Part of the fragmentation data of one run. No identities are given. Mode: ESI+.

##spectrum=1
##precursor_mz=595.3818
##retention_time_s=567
mz|height
117.087|4
175.126|2
176.136|2
301.172|2
331.198|3
347.196|2
388.229|2
389.238|4
391.219|2
405.228|3
409.256|3
429.272|2
438.274|2
446.274|2
449.261|2
463.279|2
505.331|2
506.323|2
507.294|2
549.347|2
563.361|2
595.380|100

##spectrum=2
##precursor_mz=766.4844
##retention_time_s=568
mz|height
87.042|3
99.077|2
108.081|4
115.072|3
117.088|4
133.081|3
166.085|4
175.125|5
407.212|2
410.241|3
421.228|3
505.304|2
651.411|2
683.401|2
712.104|2
713.403|2
717.791|2
719.764|2
720.114|2
732.467|2
764.130|2
766.483|100

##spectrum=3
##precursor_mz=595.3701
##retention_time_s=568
mz|height
117.087|2
175.125|2
273.158|2
330.185|2
331.193|3
347.185|2
350.195|2
359.205|2
371.224|2
375.186|2
389.232|4
390.235|2
391.216|2
417.247|2
446.263|2
447.268|2
463.265|2
505.310|2
563.353|2
579.347|2
580.586|2
595.369|100

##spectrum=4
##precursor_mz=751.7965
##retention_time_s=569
mz|height
133.079|3
166.082|2
175.125|2
331.176|1
359.709|2
363.179|2
367.202|2
410.234|2
461.268|2
505.296|2
637.380|2
653.375|2
692.097|2
703.111|2
703.429|3
705.077|2
725.435|1
727.448|2
749.105|2
749.440|2
749.784|1
751.796|100

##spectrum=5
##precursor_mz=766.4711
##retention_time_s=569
mz|height
87.040|2
89.057|2
99.077|3
108.081|2
115.073|3
117.085|8
144.069|4
157.112|2
158.118|2
166.085|2
175.126|3
491.282|2
505.291|2
519.300|2
555.325|2
653.392|2
717.770|2
719.417|2
753.458|2
763.461|2
764.958|2
766.471|100

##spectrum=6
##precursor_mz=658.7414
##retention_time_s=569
mz|height
99.076|2
115.068|2
117.086|3
157.116|2
177.107|2
313.181|2
363.186|1
391.210|2
419.244|2
491.291|1
505.311|2
582.363|2
593.359|2
610.714|3
637.386|1
639.382|2
651.402|1
655.384|2
656.051|3
656.381|2
656.733|2
658.741|100

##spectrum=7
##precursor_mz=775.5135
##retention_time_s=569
mz|height
115.071|33
117.086|69
157.094|30
157.114|25
175.125|68
186.114|28
233.164|47
313.181|34
331.193|43
389.231|100
390.237|29
447.273|85
505.311|87
563.351|80
621.391|74
679.431|55
680.431|32
737.471|55
738.473|37
751.455|31
751.800|27
752.128|37

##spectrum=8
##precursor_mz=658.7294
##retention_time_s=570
mz|height
133.077|2
144.066|2
177.104|2
331.185|2
347.177|2
361.196|1
373.207|1
377.192|2
389.229|2
409.238|1
410.232|2
433.252|1
435.224|2
447.266|2
454.258|2
505.303|2
595.320|2
638.878|1
639.367|2
656.038|2
656.691|2
658.729|100

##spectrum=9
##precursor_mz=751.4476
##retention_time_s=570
mz|height
89.053|2
115.067|2
117.083|2
133.078|3
144.069|2
233.161|3
393.187|2
447.249|2
490.774|2
498.288|3
520.290|2
535.298|2
556.312|2
621.344|2
669.361|2
683.378|2
697.749|2
703.087|3
703.741|2
704.079|2
749.091|2
751.447|100

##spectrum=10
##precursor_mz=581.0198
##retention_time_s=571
mz|height
108.080|2
115.066|2
117.084|3
197.101|1
301.128|2
313.220|2
331.187|2
389.227|4
395.224|2
409.238|2
424.744|2
447.263|2
448.262|2
505.306|3
528.317|1
532.103|1
563.342|2
579.314|5
581.018|100

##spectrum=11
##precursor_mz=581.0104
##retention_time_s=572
mz|height
87.039|3
108.077|2
115.066|2
117.082|2
233.158|2
331.186|2
337.176|3
361.192|2
389.220|3
409.233|2
424.232|2
424.738|2
447.262|4
463.258|2
505.297|4
511.289|2
535.296|3
563.336|2
579.308|5
579.391|2
581.010|100

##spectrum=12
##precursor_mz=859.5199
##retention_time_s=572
mz|height
115.063|1
117.081|2
147.091|1
175.120|1
215.129|2
233.156|1
263.165|1
361.188|1
477.271|1
491.269|1
535.298|1
593.334|1
607.363|1
651.389|2
678.397|1
751.439|1
767.449|2
801.140|1
815.135|2
815.471|2
853.511|1
859.520|100

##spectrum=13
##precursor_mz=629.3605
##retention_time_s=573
mz|height
108.076|3
117.079|6
186.108|2
375.198|2
380.207|2
389.212|5
391.192|3
409.213|2
419.219|2
433.240|2
435.214|2
447.246|3
448.245|2
475.255|3
497.273|3
526.288|3
563.330|3
621.348|2
626.678|3
627.001|3
627.843|10
629.358|100

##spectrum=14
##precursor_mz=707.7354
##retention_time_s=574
mz|height
133.073|3
186.102|1
361.189|1
387.193|2
405.207|3
410.215|2
439.236|2
449.227|2
463.241|2
468.755|1
479.235|2
483.254|2
490.262|2
639.326|1
653.354|2
658.706|3
659.379|2
704.721|1
705.044|2
705.384|2
705.720|2
707.734|100

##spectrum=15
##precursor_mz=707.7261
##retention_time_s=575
mz|height
99.070|1
115.063|2
117.076|2
133.070|1
157.105|1
371.203|1
391.187|1
419.213|1
432.721|1
463.239|1
468.246|1
477.254|1
497.261|1
519.282|1
651.362|1
653.348|1
659.031|1
659.357|1
675.603|1
704.713|1
705.713|1
707.726|100

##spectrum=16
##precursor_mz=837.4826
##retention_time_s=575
mz|height
117.078|2
175.112|1
389.205|2
447.244|1
491.264|1
505.282|1
549.297|1
563.314|2
583.334|1
621.349|1
642.360|1
665.359|1
723.412|1
738.426|1
785.429|3
785.758|1
786.096|2
814.774|1
815.110|2
816.117|1
834.094|1
837.484|100

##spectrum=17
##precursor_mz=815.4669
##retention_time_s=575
mz|height
117.079|1
157.085|1
157.105|2
175.114|1
233.148|2
313.166|1
331.171|2
389.207|3
447.240|1
448.248|1
505.277|2
506.287|1
563.314|2
621.350|1
677.375|1
679.398|1
722.394|1
761.414|1
770.757|1
809.024|1
809.399|1
815.470|100

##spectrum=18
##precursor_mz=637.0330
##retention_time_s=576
mz|height
115.063|43
117.078|58
175.113|68
313.168|55
319.140|51
331.170|37
374.184|55
377.171|42
380.204|48
380.701|41
389.208|61
403.205|69
432.220|49
447.243|84
461.242|67
490.256|68
490.757|61
548.292|47
563.315|49
577.312|38
615.008|100
615.340|41

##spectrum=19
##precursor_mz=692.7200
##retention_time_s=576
mz|height
115.065|2
117.079|2
133.072|2
177.090|2
197.095|2
361.180|1
395.208|2
419.218|2
432.221|2
453.737|1
475.256|2
505.276|2
534.278|1
644.022|2
644.357|2
644.697|2
681.365|1
690.030|2
690.378|2
690.690|2
690.903|2
692.719|100

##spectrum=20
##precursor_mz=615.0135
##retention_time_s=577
mz|height
108.074|1
115.062|2
117.078|3
275.118|1
313.166|2
331.173|2
333.156|1
347.166|1
387.193|1
389.207|3
391.187|1
395.202|1
405.197|1
417.219|1
419.216|1
445.227|1
447.241|1
453.245|1
463.240|1
505.280|2
563.318|1
615.011|100

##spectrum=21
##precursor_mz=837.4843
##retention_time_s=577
mz|height
175.113|1
208.115|1
215.124|1
389.208|1
433.229|1
447.244|3
491.265|1
505.282|1
549.298|1
563.320|2
607.343|2
707.728|1
722.394|2
723.403|2
785.432|4
785.767|4
786.102|4
814.768|2
815.115|1
834.462|2
834.788|1
837.484|100

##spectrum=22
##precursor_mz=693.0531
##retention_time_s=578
mz|height
115.064|2
117.078|2
133.071|1
175.112|1
359.178|1
396.708|1
433.228|1
439.728|1
447.241|1
454.236|1
468.250|1
477.248|1
490.265|1
491.264|1
505.275|1
512.285|1
565.299|1
644.020|1
684.353|1
690.031|2
690.894|1
693.053|100

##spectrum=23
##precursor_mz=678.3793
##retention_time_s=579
mz|height
89.052|1
115.064|1
117.077|2
313.167|1
330.166|2
389.210|1
405.197|1
439.233|2
477.254|1
535.286|2
593.321|1
605.321|1
623.324|1
651.358|1
675.366|1
675.613|2
675.695|2
675.857|3
676.117|2
676.377|2
676.619|1
678.379|100

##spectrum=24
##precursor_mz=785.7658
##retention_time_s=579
mz|height
108.074|3
133.072|2
151.065|2
157.106|2
165.082|2
177.093|3
389.196|2
417.206|2
432.219|2
454.228|3
693.050|2
725.408|2
731.389|3
737.076|2
737.416|2
737.735|3
740.726|2
741.404|3
741.753|2
742.086|2
756.415|2
785.768|100

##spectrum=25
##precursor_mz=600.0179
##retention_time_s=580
mz|height
99.071|1
115.065|2
117.081|2
186.106|2
197.102|1
233.160|1
313.170|2
331.178|2
389.219|2
405.209|1
424.232|2
429.244|1
447.254|3
448.253|2
478.257|1
505.288|3
506.291|1
535.301|1
563.327|2
593.341|1
594.339|2
600.015|100

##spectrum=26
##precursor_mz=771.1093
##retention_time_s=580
mz|height
87.037|1
99.072|2
151.073|1
188.086|2
319.146|1
421.197|1
425.223|2
475.261|1
483.275|2
504.775|1
636.352|2
681.384|2
717.068|1
722.412|2
723.086|2
739.430|2
766.455|1
767.966|1
768.428|3
768.698|1
769.420|3
771.110|100

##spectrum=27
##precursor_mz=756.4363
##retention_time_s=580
mz|height
133.075|2
144.064|1
388.205|2
393.174|2
405.206|2
418.211|2
425.224|2
439.236|1
461.751|1
468.759|2
475.255|1
505.776|1
519.281|1
521.282|1
702.395|1
707.408|3
707.739|3
708.075|3
708.401|1
753.427|2
753.746|1
756.437|100

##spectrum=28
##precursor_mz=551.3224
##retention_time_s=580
mz|height
142.931|3
155.077|2
177.036|2
220.988|3
331.178|5
367.269|2
380.212|3
389.214|5
390.239|3
403.222|3
415.285|8
438.756|6
447.258|4
448.263|3
453.735|3
458.498|3
460.083|3
505.289|7
525.289|3
546.168|2
549.285|3
551.320|100

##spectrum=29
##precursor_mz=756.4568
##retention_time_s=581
mz|height
117.085|2
133.078|1
388.212|1
389.227|2
391.207|1
417.239|2
432.238|1
451.222|1
483.775|1
490.283|1
505.294|1
519.323|1
520.282|1
541.811|1
592.840|1
702.414|1
707.431|2
707.753|2
708.097|2
725.422|1
753.805|1
756.458|100

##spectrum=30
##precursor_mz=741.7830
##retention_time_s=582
mz|height
117.083|2
133.078|2
283.159|1
377.193|1
419.242|2
435.232|1
447.257|2
477.280|1
497.290|1
519.803|1
541.313|1
678.078|1
683.378|1
692.753|3
693.086|2
693.420|2
693.750|2
695.412|1
722.436|1
739.090|2
739.765|2
741.783|100

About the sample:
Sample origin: Mus musculus
MS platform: maXis
This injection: method: C18 reverse phase, positive ESI LC-MS/MS; material: feces; treatment stage: Post-treatment; time: day after treatment: d17; treatment: drinking water only (control)
Keywords: Metabolomics
